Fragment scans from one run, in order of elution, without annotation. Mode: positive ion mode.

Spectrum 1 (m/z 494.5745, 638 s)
Product m/z  Relative
357.1537     100
338.3727     92
226.9489     72
352.8566     72
237.1130     71
223.2021     66
357.0973     66
158.9661     64
492.5320     64
209.0407     57
351.1763     52
353.2716     51
363.0678     48
310.9364     45
480.0990     45
222.1093     43
270.3066     24
307.0149     22

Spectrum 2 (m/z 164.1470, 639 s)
Product m/z  Relative
135.1041     100
134.0969     86
149.1199     22
148.1130     18
136.1055     14
120.0825     12
122.0969     10
121.0853     9
107.0725     8
106.0790     5
96.0796      5
117.0591     5
108.0786     5
119.0702     5
135.0456     4
94.0676      4
150.1242     4
115.0546     4

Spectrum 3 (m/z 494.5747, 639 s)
Product m/z  Relative
158.9666     100
357.1501     88
427.3157     60
251.0408     55
156.0076     48
242.2801     47
207.0572     44
226.9491     43
270.3132     43
477.2776     42
441.2126     40
150.1257     37
218.9206     37
271.1154     36
426.4111     36
460.4805     36
384.1028     35
330.8844     34
425.0724     34
251.1165     33
405.2852     33
319.2806     31

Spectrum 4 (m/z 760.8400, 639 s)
Product m/z  Relative
226.9527     100
336.9286     47
420.8860     37
200.9524     27
216.9141     25
294.9376     24
691.4637     23
421.8923     21
430.9069     20
458.0665     19
559.4229     19
423.1707     19
540.8852     19
227.9576     18
404.9262     18
649.8466     18
218.9160     17
268.9407     17
286.0282     17
502.8626     16
217.9382     16
464.8682     16

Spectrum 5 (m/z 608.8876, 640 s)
Product m/z  Relative
200.9528     100
226.9548     33
135.0040     18
158.9631     17
270.9726     16
336.9330     15
404.9211     15
265.9606     13
338.9300     12
546.8147     12
254.1693     11
308.3000     11
283.2633     10
265.1102     10
268.9346     10
339.0509     10
250.1842     10
285.2987     10
377.2500     10
218.9592     9
359.8825     9
198.9539     9

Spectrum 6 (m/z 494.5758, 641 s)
Product m/z  Relative
158.9648     100
121.0613     67
352.1062     63
137.0560     61
440.4068     51
492.2855     49
492.1177     46
439.4717     45
381.3002     44
270.3169     42
312.8665     42
216.9261     40
317.2290     39
385.1689     39
315.9648     35
434.3303     35
357.1516     34
358.1555     34
353.8598     33
492.5637     32
378.1628     28
377.4511     20

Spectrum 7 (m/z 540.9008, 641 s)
Product m/z  Relative
200.9532     100
135.0015     34
158.9642     19
226.9507     15
174.9550     14
243.9561     13
280.1521     12
222.1185     10
202.9600     10
132.9838     9
339.1828     9
314.1526     9
445.9159     9
265.9761     8
447.7880     8
351.2217     8
273.1743     8
516.3596     8
538.5717     7
539.2781     7
455.1711     7
270.9782     7

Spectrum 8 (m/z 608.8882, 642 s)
Product m/z  Relative
200.9516     100
226.9493     38
336.9279     25
135.0013     22
158.9654     16
266.9799     16
234.9975     13
309.0552     13
201.9616     12
605.4211     12
136.0026     11
310.9228     11
265.9630     11
312.3105     11
332.3997     11
404.9291     11
533.3378     11
270.9779     11
334.2528     11
337.8609     10
362.9243     10
242.9344     10

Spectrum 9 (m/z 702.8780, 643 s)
Product m/z  Relative
226.9514     100
362.9263     39
294.9394     32
227.9600     16
430.9159     13
158.9643     12
295.9532     9
197.0829     6
308.9185     6
331.1922     6
472.8922     6
269.2150     5
103.0126     5
320.8651     5
228.9473     5
450.9388     5
510.1866     5
218.9177     4
135.0017     4
434.9023     4
439.2835     4
498.9022     4

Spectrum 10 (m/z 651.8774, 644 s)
Product m/z  Relative
226.9512     100
174.9574     25
243.9453     24
200.9514     24
379.9175     22
516.4359     18
158.9641     18
394.8955     18
195.1015     17
235.1361     17
239.9624     16
400.1652     16
298.9095     16
310.9227     15
312.9999     15
620.4426     15
294.9438     14
265.9660     14
461.4377     14
153.0489     14
176.0674     14
380.8763     14

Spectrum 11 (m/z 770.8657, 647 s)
Product m/z  Relative
226.9518     100
362.9285     57
430.9130     39
158.9628     20
294.9385     19
498.9039     8
465.2210     7
364.9481     7
495.4834     7
431.9655     7
241.0369     6
340.9188     6
431.9284     6
495.2442     6
216.9174     6
228.9578     6
447.8977     6
444.7612     5
571.8720     5
618.1556     5
352.8835     5
495.8290     5

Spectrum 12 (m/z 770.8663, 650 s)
Product m/z  Relative
226.9520     100
362.9265     45
294.9365     24
430.9128     23
498.9141     10
158.9672     9
702.8541     7
363.9212     7
362.9902     6
767.8428     5
387.2060     5
586.8979     5
418.9320     5
769.1890     5
384.9614     5
431.9012     5
166.0987     5
295.9407     5
209.0839     5
270.9975     5
352.9016     5
497.4691     5

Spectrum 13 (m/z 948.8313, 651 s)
Product m/z  Relative
226.9505     100
608.8657     37
814.8755     32
676.8632     29
744.8414     26
430.9100     22
331.7285     21
240.9654     21
158.9697     21
475.9569     20
540.8896     19
265.9612     18
943.9767     18
566.8848     17
575.5414     17
812.8513     17
294.9384     16
700.1834     16
946.7364     16
466.8313     15
649.3445     15
713.8889     15

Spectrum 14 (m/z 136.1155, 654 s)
Product m/z  Relative
121.0885     100
120.0810     65
136.1118     30
122.0927     17
106.0659     13
134.0964     11
107.0694     9
105.0620     7
119.0730     5
94.0685      4
103.0571     4
92.0500      4
108.0766     3
132.0857     3
91.0579      3
95.0876      3
107.0550     3
92.0633      3
51.9840      2
118.0705     2

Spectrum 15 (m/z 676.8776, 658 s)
Product m/z  Relative
404.9193     100
336.9317     78
226.9478     51
472.9031     44
406.9520     40
640.9594     26
540.8855     19
540.9274     19
268.9412     18
402.9334     18
446.8873     18
608.8812     18
612.5424     18
265.9645     17
652.8544     17
337.9267     16
362.9278     16
175.0314     16
270.9761     16
294.9389     16
651.8378     16
319.1460     15

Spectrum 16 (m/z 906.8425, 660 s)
Product m/z  Relative
430.9134     100
226.9526     97
498.9037     60
362.9253     51
566.9092     29
158.9642     27
294.9406     25
499.9034     23
778.8833     17
465.2070     16
634.8826     15
500.9172     15
820.7596     14
270.9792     14
769.5969     13
770.8544     13
428.8225     12
432.9157     11
624.8470     11
310.9153     11
422.8717     11
540.9009     11

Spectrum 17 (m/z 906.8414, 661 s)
Product m/z  Relative
430.9181     100
226.9527     88
362.9244     88
498.9044     64
566.8850     59
634.8727     44
294.9449     34
270.9766     21
158.9605     20
228.9621     19
431.9201     18
434.9059     17
388.9541     17
515.2145     17
636.8781     16
216.9168     15
302.0761     15
727.4902     15
249.1490     14
337.2276     14
746.8880     14
540.8821     14

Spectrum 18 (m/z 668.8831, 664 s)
Product m/z  Relative
226.9516     100
362.9244     35
158.9733     28
430.9187     28
566.8760     24
498.9049     23
394.8949     20
382.1750     18
216.9319     18
135.0088     16
311.2949     16
396.8682     16
535.4402     15
601.1831     15
272.9803     14
396.9009     14
227.9549     14
336.9361     13
394.3191     13
432.0852     13
173.1591     13
259.9124     13

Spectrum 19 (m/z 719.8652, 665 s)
Product m/z  Relative
226.9520     100
379.9170     31
378.9160     30
158.9624     24
472.9296     23
310.9208     22
448.9512     20
404.9213     20
308.9049     19
243.9430     18
216.9144     17
446.8948     17
606.8324     17
242.9302     16
362.9307     16
374.9267     16
332.9262     16
336.9278     16
430.9195     15
540.8928     15
379.1504     15
312.9405     15

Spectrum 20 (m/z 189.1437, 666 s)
Product m/z  Relative
134.0972     100
149.1184     64
158.0925     34
160.1182     15
189.1404     14
146.0858     13
150.1304     13
174.1208     11
135.0988     11
160.0704     11
173.1063     11
101.9587     10
176.1280     10
142.0514     9
145.0845     8
159.0905     8
108.9077     7
160.1535     7
148.9331     6
123.0861     5
134.9923     5

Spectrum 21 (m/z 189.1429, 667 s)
Product m/z  Relative
134.0964     100
149.1209     77
174.1175     25
172.1013     17
115.0522     15
147.0881     14
160.1212     14
146.0933     13
132.0762     13
159.0963     13
108.9118     13
145.0844     13
173.1167     11
106.0645     11
161.1018     11
135.1008     10
162.1290     9
141.0592     9
107.0835     8
173.0853     8
133.0844     6

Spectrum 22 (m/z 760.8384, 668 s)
Product m/z  Relative
226.9510     100
352.8961     29
216.9267     27
362.9262     24
420.8929     22
421.8937     22
378.9206     21
158.9607     20
285.9335     17
404.9120     17
495.8583     17
200.9484     16
270.9807     16
691.8394     16
430.9126     15
608.8861     15
677.8663     15
294.9446     14
366.9074     14
547.2273     14
336.9335     14
407.0492     14

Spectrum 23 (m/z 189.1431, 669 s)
Product m/z  Relative
134.0967     100
149.1196     44
106.9052     29
135.0988     15
172.1127     15
174.1397     15
150.1208     14
158.0826     14
118.9725     14
162.1342     13
159.0875     13
183.0998     12
173.1248     12
144.0891     12
148.1183     10
160.1108     10
131.0719     9
175.1338     8
160.0907     8
174.1108     7
173.1012     6
91.0578      6

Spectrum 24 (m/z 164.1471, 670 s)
Product m/z  Relative
135.1041     100
134.0970     54
164.1437     20
148.1139     19
149.1195     12
120.0821     12
121.0824     10
119.0877     6
137.1119     5
146.0958     5
122.0926     5
118.0692     4
136.1097     4
102.0454     4
117.0702     4
103.0652     4
106.0668     4
134.8793     4
162.1283     4
105.0710     3
123.1018     3
93.0724      3

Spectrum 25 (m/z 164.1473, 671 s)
Product m/z  Relative
134.0976     100
135.1049     100
149.1203     33
148.1112     31
120.0828     16
107.0719     13
121.0883     11
162.1269     8
107.0879     8
122.0973     7
104.0555     7
136.1090     7
93.0571      7
105.0588     6
109.0907     6
93.0705      6
133.0848     6
115.0515     6
146.0957     6
150.1259     5
134.8947     5
106.0730     5

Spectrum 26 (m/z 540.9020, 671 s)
Product m/z  Relative
200.9535     100
226.9552     17
201.9603     14
539.2784     13
537.4913     13
298.9236     12
135.0018     11
480.3526     11
407.1588     11
242.9158     10
158.9623     10
159.9625     10
538.3176     10
265.9628     9
150.9830     9
197.9754     9
538.6085     9
174.9497     9
249.1432     8
310.9263     8
282.3080     8
340.9149     8

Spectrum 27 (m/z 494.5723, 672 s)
Product m/z  Relative
494.5698     100
158.9648     14
172.1105     8
420.3348     8
381.2923     8
137.0607     8
302.1941     7
306.1581     7
437.2632     7
382.3111     7
492.5503     6
358.1403     6
466.8876     6
321.1684     6
242.2773     5
226.9486     5
239.1279     5
474.2844     5
492.5106     5
227.0274     4
357.1467     4
360.1732     4

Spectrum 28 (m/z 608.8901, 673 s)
Product m/z  Relative
200.9543     100
226.9503     21
266.9691     15
197.9753     11
135.0030     11
430.9109     11
283.1546     10
129.9875     10
270.9767     10
228.9563     9
235.1378     9
253.0346     8
354.9948     8
268.9594     8
507.3454     8
606.7731     8
250.1620     8
201.9829     7
381.3194     7
336.9271     7
132.9815     7
158.9600     7

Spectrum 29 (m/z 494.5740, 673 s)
Product m/z  Relative
494.5669     100
159.9750     12
314.8725     11
107.9711     11
158.9698     11
357.1353     10
263.1290     10
329.1818     10
381.2922     10
351.1693     9
135.0573     9
97.0989      9
156.9911     9
226.9523     9
216.9201     8
379.1269     8
163.1268     7
437.2256     7
135.0018     6
315.0667     6
487.5763     3

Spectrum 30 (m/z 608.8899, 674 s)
Product m/z  Relative
200.9521     100
336.9327     22
129.9886     19
310.9273     17
337.9263     15
136.0047     13
268.9591     12
606.4441     12
334.9476     12
606.8951     11
270.9795     11
227.9576     10
394.8917     10
292.9662     10
135.0014     10
226.9535     10
606.3853     10
404.9105     9
487.4220     9
196.0979     9
366.8965     9
537.4261     9

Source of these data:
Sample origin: Acropora yongei
Instrument: maXis
Extract: 70% methanol
Method: C18 UPLC, positive ESI, maXis Q-TOF
Material: coral tissue extract
Dataset: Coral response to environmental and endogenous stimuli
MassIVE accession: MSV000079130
